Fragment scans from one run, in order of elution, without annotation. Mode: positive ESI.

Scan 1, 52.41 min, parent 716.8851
mass 590.9218 rel 100;
mass 353.2284 rel 30;
mass 309.2374 rel 29;
mass 221.2609 rel 24;
mass 546.6262 rel 21;
mass 273.7281 rel 21;
mass 177.2213 rel 21;
mass 296.0894 rel 19;
mass 695.0575 rel 19;
mass 251.8555 rel 19

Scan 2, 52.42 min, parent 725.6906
mass 716.2424 rel 100;
mass 591.2025 rel 92;
mass 717.4120 rel 81;
mass 673.2596 rel 27;
mass 355.9926 rel 25;
mass 221.2742 rel 22;
mass 229.8028 rel 21;
mass 177.1297 rel 20;
mass 694.8659 rel 18;
mass 377.7663 rel 16

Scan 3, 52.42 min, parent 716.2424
mass 590.8574 rel 100;
mass 591.5672 rel 62;
mass 273.7645 rel 44;
mass 672.1848 rel 39;
mass 251.9787 rel 38;
mass 385.3618 rel 33;
mass 695.7387 rel 33;
mass 550.1995 rel 31;
mass 694.1706 rel 25;
mass 420.7967 rel 24

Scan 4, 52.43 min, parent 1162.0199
mass 1133.6396 rel 100;
mass 1133.0145 rel 40;
mass 602.4470 rel 37;
mass 1087.5701 rel 26;
mass 1134.6050 rel 18;
mass 1115.9058 rel 16;
mass 1127.6357 rel 14;
mass 1088.6208 rel 13;
mass 1140.7582 rel 13;
mass 603.5182 rel 13

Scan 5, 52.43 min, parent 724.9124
mass 591.1992 rel 100;
mass 716.0640 rel 48;
mass 716.8488 rel 43;
mass 221.2468 rel 27;
mass 251.8283 rel 27;
mass 355.7204 rel 24;
mass 673.2092 rel 24;
mass 229.7906 rel 22;
mass 273.7437 rel 21;
mass 378.0226 rel 20

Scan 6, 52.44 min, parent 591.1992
mass 569.1642 rel 100;
mass 582.5073 rel 86;
mass 274.0938 rel 67;
mass 546.7386 rel 56;
mass 177.2271 rel 51;
mass 309.3348 rel 35;
mass 229.9592 rel 35;
mass 295.9724 rel 34;
mass 339.9467 rel 28;
mass 133.1696 rel 26

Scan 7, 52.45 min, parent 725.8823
mass 716.2774 rel 100;
mass 591.1144 rel 64;
mass 717.1135 rel 48;
mass 717.7414 rel 28;
mass 592.0380 rel 21;
mass 177.2133 rel 16;
mass 229.7711 rel 15;
mass 251.8985 rel 15;
mass 221.1620 rel 14;
mass 694.8847 rel 14

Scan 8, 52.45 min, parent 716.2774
mass 591.0414 rel 100;
mass 273.8314 rel 30;
mass 251.8118 rel 20;
mass 177.1720 rel 18;
mass 265.2526 rel 15;
mass 383.3012 rel 15;
mass 547.1557 rel 14;
mass 694.0521 rel 13;
mass 619.1169 rel 12;
mass 353.3615 rel 11

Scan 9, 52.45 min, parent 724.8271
mass 590.9213 rel 100;
mass 716.2553 rel 80;
mass 591.6420 rel 72;
mass 221.1217 rel 41;
mass 177.1878 rel 40;
mass 717.1601 rel 38;
mass 694.1347 rel 34;
mass 673.1169 rel 33;
mass 695.1802 rel 30;
mass 398.9761 rel 29

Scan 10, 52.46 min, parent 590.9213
mass 582.5497 rel 100;
mass 251.7882 rel 75;
mass 547.1355 rel 60;
mass 295.7462 rel 57;
mass 273.7790 rel 51;
mass 177.1856 rel 36;
mass 265.1800 rel 29;
mass 538.5499 rel 24;
mass 548.0833 rel 19;
mass 243.2191 rel 18

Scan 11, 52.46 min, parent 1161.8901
mass 1133.3094 rel 100;
mass 602.3416 rel 25;
mass 1088.0488 rel 25;
mass 1129.7595 rel 18;
mass 1134.1953 rel 17;
mass 1135.1343 rel 10;
mass 1116.5577 rel 10;
mass 689.4180 rel 10;
mass 1127.6302 rel 8;
mass 603.4308 rel 8

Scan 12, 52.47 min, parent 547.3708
mass 177.1353 rel 100;
mass 459.3186 rel 72;
mass 503.3886 rel 66;
mass 221.1032 rel 56;
mass 265.1786 rel 50;
mass 309.2013 rel 47;
mass 353.2442 rel 46;
mass 397.2046 rel 28;
mass 529.2619 rel 27;
mass 441.3005 rel 27

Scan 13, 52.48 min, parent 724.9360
mass 716.0472 rel 100;
mass 590.9341 rel 97;
mass 591.6800 rel 67;
mass 716.9332 rel 66;
mass 177.2036 rel 36;
mass 221.1489 rel 34;
mass 265.2274 rel 31;
mass 251.8470 rel 30;
mass 694.9033 rel 29;
mass 295.8100 rel 28

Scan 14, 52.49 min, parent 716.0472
mass 591.0793 rel 100;
mass 398.8541 rel 35;
mass 694.1403 rel 20;
mass 672.0953 rel 15;
mass 525.0908 rel 13;
mass 221.1565 rel 13;
mass 582.2378 rel 12;
mass 421.3444 rel 10;
mass 309.0853 rel 10;
mass 552.5986 rel 10

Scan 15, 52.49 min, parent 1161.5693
mass 1133.2659 rel 100;
mass 1134.1531 rel 42;
mass 602.3609 rel 32;
mass 1129.9106 rel 20;
mass 1087.5574 rel 14;
mass 689.5217 rel 11;
mass 1115.7627 rel 10;
mass 603.3533 rel 10;
mass 1129.2761 rel 9;
mass 1089.9578 rel 9

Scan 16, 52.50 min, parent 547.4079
mass 133.0967 rel 100;
mass 177.0757 rel 89;
mass 503.3926 rel 69;
mass 459.4377 rel 63;
mass 309.2158 rel 45;
mass 221.1943 rel 44;
mass 265.2320 rel 44;
mass 353.2628 rel 40;
mass 441.3054 rel 23;
mass 529.2886 rel 23

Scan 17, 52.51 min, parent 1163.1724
mass 1134.0079 rel 100;
mass 1133.3105 rel 78;
mass 1128.8560 rel 71;
mass 602.5132 rel 49;
mass 1129.6991 rel 27;
mass 1137.6688 rel 26;
mass 1160.1713 rel 24;
mass 603.5017 rel 24;
mass 1132.6796 rel 21;
mass 689.3741 rel 19

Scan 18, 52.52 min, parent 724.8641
mass 591.1822 rel 100;
mass 716.1879 rel 73;
mass 221.1622 rel 26;
mass 295.8608 rel 23;
mass 695.3195 rel 20;
mass 177.2266 rel 20;
mass 251.7358 rel 17;
mass 672.2041 rel 17;
mass 273.8470 rel 16;
mass 694.3023 rel 14

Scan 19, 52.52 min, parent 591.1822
mass 582.5500 rel 100;
mass 221.2540 rel 73;
mass 317.2806 rel 67;
mass 538.7630 rel 59;
mass 471.8871 rel 59;
mass 547.0994 rel 58;
mass 265.1392 rel 38;
mass 207.8281 rel 29;
mass 283.1768 rel 27;
mass 502.9220 rel 26

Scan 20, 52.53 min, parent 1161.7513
mass 1133.1926 rel 100;
mass 1133.8798 rel 56;
mass 602.4861 rel 30;
mass 1087.5863 rel 26;
mass 1129.6273 rel 20;
mass 1134.6090 rel 20;
mass 689.5119 rel 17;
mass 1115.7495 rel 16;
mass 1140.7166 rel 11;
mass 638.3828 rel 11

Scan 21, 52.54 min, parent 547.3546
mass 133.1497 rel 100;
mass 177.1705 rel 83;
mass 459.3092 rel 66;
mass 503.3628 rel 61;
mass 309.3005 rel 53;
mass 221.1637 rel 48;
mass 353.2145 rel 38;
mass 265.2637 rel 36;
mass 397.3133 rel 30;
mass 441.2983 rel 28

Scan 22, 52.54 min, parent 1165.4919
mass 1160.0961 rel 100;
mass 1133.6846 rel 83;
mass 1160.8811 rel 47;
mass 602.5057 rel 40;
mass 1138.2324 rel 40;
mass 1155.8796 rel 36;
mass 1137.2463 rel 33;
mass 1132.7213 rel 28;
mass 1140.9058 rel 27;
mass 1161.5598 rel 24

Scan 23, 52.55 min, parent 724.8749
mass 716.0455 rel 100;
mass 590.9713 rel 89;
mass 591.6079 rel 63;
mass 716.8062 rel 50;
mass 221.1039 rel 29;
mass 694.1288 rel 21;
mass 251.8348 rel 20;
mass 672.3141 rel 20;
mass 177.1196 rel 19;
mass 309.2953 rel 19

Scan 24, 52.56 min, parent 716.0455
mass 591.1763 rel 100;
mass 376.8976 rel 28;
mass 273.8061 rel 25;
mass 221.2101 rel 21;
mass 650.1644 rel 19;
mass 295.3027 rel 18;
mass 344.2783 rel 18;
mass 671.8177 rel 15;
mass 662.7595 rel 15;
mass 420.9112 rel 14

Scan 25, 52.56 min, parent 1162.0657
mass 1133.3286 rel 100;
mass 602.4311 rel 22;
mass 1134.2678 rel 18;
mass 1129.6526 rel 18;
mass 1087.6184 rel 16;
mass 1115.7969 rel 15;
mass 1088.5292 rel 11;
mass 1127.7073 rel 10;
mass 689.3725 rel 10;
mass 603.5711 rel 9

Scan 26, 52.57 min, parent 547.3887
mass 133.1037 rel 100;
mass 177.1593 rel 78;
mass 503.3734 rel 68;
mass 459.3742 rel 64;
mass 309.2493 rel 53;
mass 221.1486 rel 45;
mass 265.1816 rel 45;
mass 353.2425 rel 41;
mass 529.3403 rel 28;
mass 441.3354 rel 27

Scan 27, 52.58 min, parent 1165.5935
mass 1133.7390 rel 100;
mass 1159.9280 rel 98;
mass 1161.0781 rel 54;
mass 1137.2605 rel 47;
mass 1140.5220 rel 46;
mass 1138.0869 rel 46;
mass 602.5191 rel 44;
mass 1133.0116 rel 42;
mass 689.6435 rel 28;
mass 1163.5232 rel 25

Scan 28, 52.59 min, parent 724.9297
mass 716.2595 rel 100;
mass 590.9224 rel 54;
mass 591.7452 rel 47;
mass 221.1721 rel 23;
mass 672.1587 rel 22;
mass 694.3030 rel 22;
mass 273.7772 rel 20;
mass 295.8456 rel 17;
mass 376.9452 rel 17;
mass 717.0878 rel 17

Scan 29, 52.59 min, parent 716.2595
mass 591.5213 rel 100;
mass 590.8815 rel 87;
mass 377.1329 rel 60;
mass 265.0972 rel 49;
mass 309.2141 rel 35;
mass 221.1196 rel 35;
mass 663.0520 rel 35;
mass 694.3118 rel 33;
mass 251.8199 rel 32;
mass 694.9699 rel 29

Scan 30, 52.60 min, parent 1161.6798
mass 1133.6067 rel 100;
mass 602.5612 rel 26;
mass 1132.8572 rel 20;
mass 1088.0331 rel 17;
mass 1129.7483 rel 16;
mass 1134.9568 rel 12;
mass 1115.8279 rel 10;
mass 537.4666 rel 10;
mass 689.4810 rel 8;
mass 638.4033 rel 7

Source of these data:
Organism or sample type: Halalkaliarchaeum desulfuricum
Acquired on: LTQ XL
Setting: hypersaline lake isolate
Material: archaeal biomass lipid extract
Data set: Lipidome of archaea From Hypersaline Lakes2
